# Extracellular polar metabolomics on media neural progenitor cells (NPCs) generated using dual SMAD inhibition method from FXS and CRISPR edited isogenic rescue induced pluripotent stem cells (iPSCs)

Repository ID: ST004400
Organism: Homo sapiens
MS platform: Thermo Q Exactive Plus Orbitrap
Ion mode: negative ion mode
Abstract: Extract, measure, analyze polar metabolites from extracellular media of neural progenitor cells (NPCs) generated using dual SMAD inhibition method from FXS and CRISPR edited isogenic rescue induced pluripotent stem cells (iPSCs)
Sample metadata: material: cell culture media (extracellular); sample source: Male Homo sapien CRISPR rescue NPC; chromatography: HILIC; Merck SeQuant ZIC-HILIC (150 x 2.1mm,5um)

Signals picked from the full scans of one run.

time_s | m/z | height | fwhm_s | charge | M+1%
425 | 173.957 | 1.6e6 | 71 | - | -
425 | 131.035 | 1.2e6 | 7 | - | -
425 | 75.007 | 7.9e5 | 40 | - | -
425 | 101.023 | 7.9e5 | 29 | - | -
425 | 136.050 | 7.7e5 | 11 | - | -
427 | 94.979 | 2.8e7 | 10 | - | -
427 | 76.969 | 7.5e6 | 19 | - | -
427 | 154.946 | 6.6e6 | 9 | - | -
428 | 135.029 | 6.8e6 | 9 | 1 | 4
428 | 96.976 | 9.7e5 | 27 | - | -
429 | 131.035 | 1.2e6 | 6 | - | -
430 | 290.088 | 1.6e6 | 11 | 1 | 13
431 | 122.975 | 2.1e6 | 17 | - | -
432 | 133.013 | 1.8e6 | 56 | 1 | 5
434 | 107.035 | 5.8e6 | 9 | 1 | 5
434 | 109.039 | 2.8e6 | 9 | 1 | 5
434 | 132.056 | 2.8e6 | 29 | 1 | 7
434 | 145.051 | 2.7e6 | 7 | 1 | 8
434 | 83.024 | 2.3e6 | 7 | - | -
434 | 91.029 | 1.6e6 | 17 | - | -
434 | 131.035 | 1.3e6 | 6 | 1 | 8
434 | 148.051 | 1.2e6 | 9 | - | -
434 | 134.035 | 1.2e6 | 9 | - | -
434 | 118.040 | 1.2e6 | 14 | - | -
434 | 122.035 | 1.2e6 | 7 | - | -
434 | 82.028 | 1.1e6 | 7 | - | -
434 | 133.051 | 1.0e6 | 9 | - | -
434 | 92.024 | 1.0e6 | 9 | - | -
434 | 136.050 | 9.5e5 | 9 | - | -
434 | 130.040 | 9.1e5 | 36 | - | -
434 | 105.045 | 7.6e5 | 24 | - | -
434 | 81.044 | 7.6e5 | 17 | - | -
434 | 123.055 | 7.5e5 | 34 | - | -
437 | 125.023 | 1.5e6 | 21 | - | -
439 | 94.979 | 2.2e7 | 13 | - | -
440 | 252.884 | 7.3e5 | 10 | - | -
441 | 80.915 | 2.7e6 | 13 | - | -
441 | 78.918 | 2.3e6 | 13 | - | -
442 | 135.029 | 7.1e6 | 9 | 1 | 5
442 | 197.807 | 1.4e6 | 11 | - | -
442 | 165.040 | 1.3e6 | 16 | 1 | 5
442 | 132.867 | 7.5e5 | 29 | - | -
442 | 254.882 | 7.5e5 | 11 | - | -
444 | 134.046 | 7.8e6 | 81 | - | -
444 | 160.841 | 9.1e5 | 27 | - | -
445 | 208.934 | 1.4e7 | 20 | - | -
445 | 210.931 | 6.3e6 | 20 | - | -
445 | 209.934 | 1.5e6 | 20 | 1 | 12
445 | 164.839 | 9.3e5 | 17 | - | -
447 | 330.919 | 1.3e6 | 11 | 1 | 23
447 | 312.908 | 1.2e6 | 13 | 1 | 27
447 | 162.841 | 1.1e6 | 16 | - | -
448 | 107.035 | 2.4e6 | 6 | - | -
448 | 92.927 | 2.3e6 | 10 | - | -
448 | 94.924 | 1.4e6 | 9 | - | -
448 | 363.023 | 7.4e5 | 13 | 1 | 14
449 | 128.891 | 4.4e6 | 10 | - | -
449 | 286.912 | 4.0e6 | 13 | - | -
449 | 128.034 | 2.5e6 | 13 | - | -
449 | 132.885 | 2.1e6 | 13 | 1 | 10
449 | 258.921 | 1.1e6 | 11 | - | -
449 | 98.965 | 9.8e5 | 10 | - | -
450 | 285.046 | 5.1e6 | 11 | 1 | 5
450 | 406.902 | 1.6e6 | 10 | - | -
450 | 284.049 | 1.2e6 | 11 | - | -
451 | 288.909 | 1.8e6 | 13 | - | -
451 | 107.035 | 1.2e6 | 4 | - | -
452 | 217.048 | 3.4e7 | 14 | 1 | 7
452 | 181.071 | 7.1e6 | 14 | 1 | 7
452 | 130.888 | 5.0e6 | 13 | 1 | 11
452 | 232.924 | 4.9e6 | 12 | - | -
452 | 96.968 | 3.4e6 | 14 | - | -
452 | 94.924 | 1.5e6 | 7 | - | -
452 | 75.007 | 8.9e5 | 27 | - | -
454 | 302.066 | 9.7e5 | 18 | - | -
455 | 94.979 | 1.8e7 | 4 | - | -
455 | 128.034 | 3.2e6 | 9 | - | -
455 | 117.018 | 2.8e6 | 20 | 1 | 7
455 | 280.104 | 1.8e6 | 10 | 1 | 10
455 | 125.023 | 1.1e6 | 6 | - | -
455 | 129.018 | 7.4e5 | 16 | - | -
458 | 162.838 | 9.0e5 | 27 | - | -
459 | 89.023 | 5.3e6 | 67 | - | -
459 | 195.810 | 1.2e6 | 9 | - | -
459 | 96.976 | 8.4e5 | 6 | - | -
461 | 107.035 | 2.8e6 | 6 | - | -
461 | 119.034 | 7.8e5 | 14 | - | -
462 | 87.007 | 1.0e6 | 11 | - | -
464 | 215.032 | 7.2e7 | 19 | 1 | 7
464 | 94.979 | 2.6e7 | 11 | - | -
464 | 293.010 | 3.0e6 | 9 | 1 | 5
465 | 125.023 | 2.1e6 | 10 | - | -
467 | 89.023 | 7.4e6 | 7 | - | -
467 | 119.034 | 1.1e6 | 6 | - | -
467 | 148.051 | 1.1e6 | 6 | - | -
467 | 75.007 | 1.0e6 | 4 | - | -
467 | 163.061 | 1.0e6 | 6 | - | -
467 | 92.024 | 9.8e5 | 6 | - | -
467 | 159.067 | 7.6e5 | 6 | - | -
468 | 106.040 | 9.5e6 | 6 | - | -
468 | 145.051 | 2.7e6 | 4 | - | -
468 | 132.056 | 2.5e6 | 7 | - | -
468 | 83.024 | 1.9e6 | 4 | - | -
468 | 193.065 | 1.5e6 | 10 | 1 | 8
468 | 91.029 | 1.3e6 | 6 | - | -
468 | 122.035 | 1.1e6 | 4 | - | -
468 | 134.035 | 9.9e5 | 6 | - | -
468 | 133.050 | 9.5e5 | 7 | - | -
468 | 171.067 | 8.9e5 | 6 | - | -
468 | 130.040 | 7.9e5 | 6 | - | -
468 | 81.044 | 7.4e5 | 6 | - | -
469 | 94.979 | 2.8e7 | 9 | - | -
469 | 118.050 | 2.7e7 | 13 | 1 | 4
469 | 76.969 | 7.8e6 | 19 | - | -
469 | 298.114 | 6.8e6 | 12 | 1 | 11
469 | 125.023 | 2.1e6 | 4 | - | -
469 | 74.023 | 2.0e6 | 11 | - | -
469 | 96.976 | 1.1e6 | 13 | - | -
471 | 128.034 | 2.3e6 | 16 | - | -
471 | 87.007 | 1.3e6 | 9 | - | -
471 | 331.114 | 7.5e5 | 10 | 1 | 15
472 | 71.012 | 5.0e6 | 13 | - | -
474 | 106.040 | 1.2e7 | 4 | 1 | 6
474 | 107.035 | 8.2e6 | 6 | - | -
474 | 145.051 | 2.8e6 | 6 | - | -
474 | 121.051 | 1.5e6 | 6 | - | -
474 | 136.050 | 1.5e6 | 6 | - | -
474 | 91.029 | 1.4e6 | 6 | - | -
474 | 119.034 | 1.4e6 | 7 | - | -
474 | 93.044 | 1.3e6 | 16 | - | -
474 | 157.051 | 1.3e6 | 6 | - | -
474 | 122.035 | 1.2e6 | 6 | - | -
474 | 134.035 | 1.2e6 | 6 | - | -
474 | 148.051 | 1.2e6 | 6 | - | -
474 | 130.040 | 1.1e6 | 6 | - | -
474 | 137.035 | 1.0e6 | 18 | - | -
474 | 133.050 | 9.8e5 | 6 | - | -
474 | 120.055 | 9.6e5 | 4 | - | -
474 | 110.071 | 8.9e5 | 16 | - | -
474 | 121.040 | 8.7e5 | 85 | - | -
474 | 90.008 | 8.6e5 | 6 | - | -
474 | 105.045 | 8.4e5 | 6 | - | -
474 | 186.078 | 8.2e5 | 6 | - | -
475 | 154.061 | 6.5e7 | 14 | 1 | 7
475 | 88.039 | 3.3e6 | 6 | - | -
475 | 165.039 | 3.1e6 | 14 | 1 | 6
475 | 334.126 | 1.3e6 | 12 | - | -
478 | 125.023 | 2.6e6 | 10 | - | -
478 | 116.070 | 7.3e5 | 43 | - | -
479 | 94.979 | 3.2e7 | 13 | - | -
479 | 192.087 | 1.8e6 | 21 | 1 | 7
479 | 237.124 | 9.3e5 | 28 | - | -
480 | 383.065 | 7.9e5 | 11 | 1 | 17
481 | 71.012 | 8.1e6 | 9 | - | -
481 | 88.039 | 5.8e6 | 7 | 1 | 4
481 | 237.091 | 5.8e6 | 20 | 1 | 8
481 | 401.076 | 1.5e6 | 10 | 1 | 14
481 | 91.029 | 1.0e6 | 6 | - | -
482 | 367.105 | 3.0e7 | 17 | 1 | 13
482 | 106.040 | 7.6e6 | 6 | - | -
482 | 366.109 | 7.3e6 | 17 | - | -
482 | 179.055 | 7.3e6 | 24 | 1 | 7
482 | 107.035 | 4.5e6 | 6 | 1 | 5
482 | 85.028 | 4.4e6 | 28 | 1 | 6
482 | 547.169 | 2.3e6 | 14 | 1 | 21
482 | 145.051 | 2.3e6 | 6 | - | -
482 | 119.034 | 2.1e6 | 6 | - | -
482 | 87.007 | 2.0e6 | 6 | - | -
482 | 75.007 | 1.3e6 | 28 | - | -
482 | 95.012 | 1.3e6 | 16 | - | -
482 | 121.051 | 1.0e6 | 6 | - | -
482 | 83.012 | 9.5e5 | 21 | - | -
482 | 157.051 | 9.4e5 | 6 | - | -
482 | 311.169 | 9.2e5 | 22 | 1 | 20
482 | 325.184 | 8.8e5 | 20 | 1 | 20
482 | 171.067 | 8.4e5 | 7 | - | -
482 | 122.035 | 8.3e5 | 6 | - | -
482 | 283.030 | 8.1e5 | 14 | 1 | 5
482 | 130.040 | 7.9e5 | 7 | - | -
482 | 361.007 | 1.1e6 | 18 | 1 | 16
484 | 161.045 | 1.5e7 | 35 | - | -
484 | 113.023 | 1.5e7 | 27 | 1 | 6
484 | 89.023 | 1.1e7 | 7 | 1 | 3
484 | 101.023 | 8.2e6 | 31 | - | -
484 | 143.034 | 3.7e6 | 27 | - | -
484 | 125.023 | 2.8e6 | 7 | - | -
484 | 73.028 | 9.8e5 | 18 | - | -
485 | 72.992 | 8.7e5 | 23 | - | -
485 | 445.083 | 7.9e5 | 12 | 1 | 18
485 | 307.115 | 1.1e7 | 12 | 1 | 13
485 | 385.092 | 8.2e5 | 10 | 1 | 15
485 | 403.103 | 7.8e5 | 10 | - | -
486 | 76.969 | 9.7e6 | 13 | - | -
486 | 187.072 | 3.8e6 | 13 | 1 | 8
486 | 131.034 | 3.1e6 | 37 | 1 | 7
486 | 95.979 | 2.0e6 | 34 | - | -
486 | 195.050 | 1.3e6 | 17 | - | -
486 | 367.082 | 1.3e6 | 10 | 1 | 14
486 | 96.976 | 1.2e6 | 17 | - | -
486 | 82.028 | 1.0e6 | 10 | - | -
486 | 162.048 | 9.9e5 | 37 | - | -
486 | 97.028 | 9.5e5 | 30 | - | -
486 | 170.045 | 7.4e5 | 21 | - | -
487 | 325.125 | 1.5e7 | 13 | 1 | 13
488 | 145.055 | 1.7e6 | 6 | - | -
488 | 129.037 | 1.4e6 | 8 | - | -
489 | 106.040 | 1.1e7 | 10 | 1 | 6
489 | 107.035 | 6.8e6 | 7 | 1 | 5
489 | 109.039 | 4.6e6 | 11 | - | -
489 | 145.052 | 2.7e6 | 6 | - | -
489 | 83.024 | 2.5e6 | 8 | - | -
489 | 145.055 | 1.8e6 | 11 | - | -
489 | 145.066 | 1.5e6 | 11 | - | -
489 | 92.024 | 1.3e6 | 8 | - | -
489 | 91.029 | 1.2e6 | 4 | - | -
489 | 159.067 | 9.0e5 | 8 | - | -
489 | 133.051 | 8.1e5 | 4 | - | -
489 | 82.040 | 7.4e5 | 8 | - | -
489 | 130.040 | 7.4e5 | 8 | - | -
491 | 165.018 | 1.3e6 | 16 | - | -
491 | 121.028 | 7.5e5 | 16 | - | -
492 | 145.061 | 2.9e8 | 17 | 1 | 6
492 | 127.050 | 2.7e7 | 17 | 1 | 5
492 | 76.969 | 1.0e7 | 11 | - | -
492 | 290.088 | 6.4e6 | 7 | 1 | 12
492 | 124.006 | 5.6e6 | 14 | 1 | 2
492 | 146.058 | 2.3e6 | 17 | 1 | 5
492 | 101.071 | 1.7e6 | 10 | - | -
492 | 125.035 | 1.4e6 | 16 | - | -
492 | 200.056 | 1.3e6 | 18 | 1 | 9
492 | 122.035 | 1.2e6 | 7 | - | -
492 | 148.050 | 1.2e6 | 10 | - | -
492 | 163.061 | 1.1e6 | 8 | - | -
493 | 128.034 | 2.8e7 | 17 | 1 | 6
493 | 313.113 | 2.8e6 | 18 | 1 | 11
493 | 167.043 | 9.4e5 | 20 | - | -
495 | 145.056 | 1.7e6 | 6 | - | -
495 | 113.034 | 1.5e6 | 7 | - | -
495 | 272.078 | 7.8e5 | 18 | - | -
497 | 466.124 | 1.6e6 | 11 | 1 | 16
498 | 131.045 | 1.2e7 | 7 | 1 | 4
498 | 319.027 | 2.1e6 | 23 | 1 | 10
499 | 487.178 | 1.9e7 | 11 | 1 | 20
499 | 133.013 | 2.3e6 | 16 | - | -
499 | 114.018 | 1.1e6 | 13 | - | -
501 | 113.034 | 2.0e6 | 9 | - | -
501 | 266.088 | 9.8e5 | 14 | 1 | 14
501 | 75.007 | 8.3e5 | 26 | - | -
501 | 489.183 | 8.5e5 | 11 | - | -
502 | 94.979 | 3.6e7 | 10 | - | -
502 | 341.109 | 6.7e6 | 13 | - | -
502 | 473.163 | 3.5e6 | 10 | 1 | 19
503 | 154.946 | 2.7e6 | 6 | - | -
503 | 133.013 | 1.9e6 | 20 | - | -
505 | 89.023 | 3.7e6 | 92 | - | -
505 | 377.086 | 2.0e6 | 12 | 1 | 14
505 | 342.112 | 9.6e5 | 13 | 1 | 20
506 | 96.976 | 1.3e6 | 11 | - | -
506 | 82.028 | 1.2e6 | 14 | - | -
508 | 125.023 | 1.7e6 | 13 | - | -
511 | 104.034 | 1.0e7 | 6 | - | -
511 | 254.067 | 8.1e5 | 33 | - | -
511 | 212.056 | 7.7e5 | 19 | - | -
511 | 118.040 | 7.5e5 | 17 | - | -
512 | 106.040 | 7.0e6 | 17 | - | -
512 | 107.035 | 4.8e6 | 17 | 1 | 5
512 | 145.051 | 1.8e6 | 17 | - | -
512 | 83.024 | 1.3e6 | 11 | - | -
512 | 91.029 | 8.5e5 | 13 | - | -
512 | 148.051 | 8.5e5 | 13 | - | -
512 | 122.035 | 8.3e5 | 17 | - | -
512 | 136.050 | 7.6e5 | 11 | - | -
515 | 94.979 | 3.0e7 | 13 | - | -
515 | 278.001 | 2.2e6 | 12 | - | -
516 | 104.034 | 1.8e7 | 10 | 1 | 3
516 | 74.023 | 4.4e6 | 7 | - | -
521 | 146.045 | 5.4e7 | 11 | 1 | 6
521 | 128.034 | 1.2e7 | 11 | - | -
521 | 102.055 | 6.1e6 | 11 | 1 | 4
521 | 125.023 | 1.5e6 | 7 | - | -
521 | 130.050 | 8.4e5 | 13 | - | -
522 | 174.040 | 1.1e7 | 10 | 1 | 7
525 | 112.039 | 1.6e6 | 9 | - | -
525 | 125.023 | 1.6e6 | 14 | - | -
526 | 115.002 | 1.1e6 | 11 | 1 | 5
528 | 94.979 | 3.4e7 | 16 | - | -
528 | 107.035 | 2.8e6 | 24 | - | -
528 | 96.976 | 1.2e6 | 16 | - | -
528 | 101.023 | 1.2e6 | 16 | - | -
528 | 147.029 | 1.0e6 | 43 | 1 | 7
528 | 75.007 | 7.5e5 | 40 | - | -
529 | 132.029 | 2.9e7 | 13 | 1 | 4
529 | 88.039 | 3.9e6 | 13 | - | -
531 | 76.969 | 8.0e6 | 6 | - | -
531 | 112.039 | 2.7e6 | 6 | - | -
531 | 115.002 | 1.1e6 | 9 | - | -
531 | 208.934 | 8.3e5 | 142 | - | -
535 | 87.007 | 3.7e6 | 6 | - | -
535 | 190.017 | 1.6e6 | 22 | - | -
539 | 112.039 | 3.8e6 | 13 | 1 | 6
539 | 96.976 | 1.1e6 | 10 | - | -
541 | 87.007 | 1.1e7 | 10 | - | -
543 | 175.024 | 1.5e7 | 12 | 1 | 7
543 | 113.023 | 2.4e6 | 23 | 1 | 5
543 | 157.013 | 1.8e6 | 14 | 1 | 6
545 | 83.024 | 9.6e5 | 6 | - | -
546 | 76.969 | 8.0e6 | 9 | - | -
546 | 117.018 | 3.0e6 | 13 | 1 | 5
548 | 94.979 | 3.2e7 | 13 | 1 | 0
548 | 95.979 | 1.7e6 | 19 | - | -
551 | 76.969 | 7.9e6 | 4 | - | -
551 | 128.034 | 2.3e6 | 10 | - | -
551 | 125.023 | 1.5e6 | 39 | - | -
554 | 76.969 | 8.0e6 | 9 | - | -
556 | 107.035 | 3.2e6 | 6 | - | -
558 | 101.023 | 1.3e6 | 19 | 1 | 6
558 | 145.013 | 9.7e5 | 10 | - | -
559 | 239.016 | 7.9e6 | 12 | 1 | 6
559 | 133.013 | 1.5e6 | 9 | - | -
559 | 120.011 | 1.4e6 | 13 | - | -
561 | 76.969 | 9.0e6 | 12 | - | -
561 | 95.979 | 1.7e6 | 12 | - | -
562 | 94.979 | 3.2e7 | 9 | - | -
562 | 128.034 | 2.2e6 | 10 | - | -
562 | 96.976 | 1.2e6 | 19 | - | -
567 | 132.056 | 1.6e6 | 43 | 1 | 8
567 | 96.976 | 1.1e6 | 12 | - | -
567 | 113.023 | 7.8e5 | 29 | - | -
568 | 94.979 | 3.1e7 | 12 | - | -
568 | 307.151 | 8.8e5 | 13 | - | -
571 | 154.946 | 7.8e6 | 47 | - | -
575 | 76.969 | 7.6e6 | 9 | - | -
577 | 145.051 | 1.3e6 | 16 | 1 | 7
577 | 115.002 | 1.1e6 | 9 | - | -
577 | 83.024 | 1.0e6 | 26 | - | -
577 | 91.029 | 7.3e5 | 26 | - | -
578 | 133.013 | 7.4e6 | 16 | 1 | 5
581 | 179.055 | 7.9e6 | 13 | 1 | 7
581 | 154.946 | 7.8e6 | 6 | - | -
582 | 128.034 | 1.9e6 | 20 | - | -
582 | 96.976 | 1.2e6 | 9 | - | -
585 | 76.969 | 7.8e6 | 23 | - | -
585 | 106.040 | 5.0e6 | 19 | - | -
585 | 107.035 | 3.7e6 | 29 | - | -
585 | 101.023 | 7.3e5 | 10 | - | -
588 | 94.979 | 2.8e7 | 6 | - | -
588 | 95.979 | 1.6e6 | 43 | - | -
588 | 117.018 | 7.4e5 | 13 | - | -
590 | 173.957 | 2.2e6 | 68 | 1 | 16
591 | 233.924 | 7.4e5 | 98 | - | -
594 | 96.976 | 1.2e6 | 20 | - | -
594 | 155.946 | 8.8e5 | 102 | - | -
595 | 101.023 | 8.2e5 | 23 | - | -
597 | 113.023 | 8.2e5 | 11 | - | -
598 | 172.957 | 2.1e7 | 86 | - | -
598 | 83.024 | 9.9e5 | 19 | - | -
600 | 154.946 | 8.5e6 | 33 | - | -
600 | 335.157 | 1.4e6 | 11 | 1 | 14
602 | 94.979 | 3.0e7 | 11 | - | -
602 | 76.969 | 7.3e6 | 11 | - | -
602 | 128.034 | 1.8e6 | 7 | - | -
602 | 307.151 | 1.2e6 | 13 | 1 | 15
602 | 117.018 | 7.4e5 | 29 | - | -
605 | 174.954 | 1.4e6 | 102 | - | -
607 | 232.924 | 5.0e6 | 99 | - | -
607 | 281.108 | 1.7e6 | 29 | - | -
607 | 263.097 | 1.1e6 | 35 | - | -
610 | 113.023 | 7.3e5 | 6 | - | -
611 | 83.024 | 8.7e5 | 6 | - | -
618 | 107.035 | 2.9e6 | 11 | - | -
620 | 128.034 | 1.7e6 | 19 | - | -
620 | 219.562 | 8.5e5 | 11 | 2 | 20
620 | 440.133 | 5.1e6 | 12 | 1 | 21
621 | 76.969 | 7.5e6 | 10 | - | -
622 | 94.979 | 3.0e7 | 13 | - | -
622 | 199.969 | 7.6e6 | 14 | 1 | 3
622 | 96.976 | 1.1e6 | 22 | - | -
622 | 113.023 | 7.6e5 | 14 | - | -
628 | 172.957 | 2.0e7 | 29 | - | -
630 | 94.979 | 2.9e7 | 6 | - | -
630 | 76.969 | 7.5e6 | 7 | - | -
630 | 96.976 | 1.1e6 | 13 | - | -
633 | 128.034 | 1.5e6 | 19 | - | -
633 | 121.040 | 7.6e5 | 7 | - | -
634 | 154.946 | 7.5e6 | 13 | - | -
634 | 292.892 | 2.0e6 | 111 | - | -
635 | 310.902 | 1.4e6 | 103 | - | -
635 | 113.023 | 7.5e5 | 10 | - | -
638 | 94.979 | 3.0e7 | 10 | - | -
638 | 76.969 | 7.3e6 | 16 | - | -
640 | 125.023 | 1.4e6 | 16 | - | -
640 | 113.023 | 7.6e5 | 7 | - | -
644 | 106.040 | 7.5e6 | 10 | 1 | 6
644 | 96.959 | 5.6e6 | 4 | - | -
644 | 107.035 | 5.1e6 | 10 | 1 | 4
644 | 109.039 | 2.2e6 | 10 | 1 | 7
644 | 145.051 | 2.0e6 | 9 | 1 | 8
644 | 132.056 | 1.8e6 | 32 | 1 | 8
644 | 83.024 | 1.7e6 | 9 | - | -
644 | 148.051 | 1.0e6 | 10 | - | -
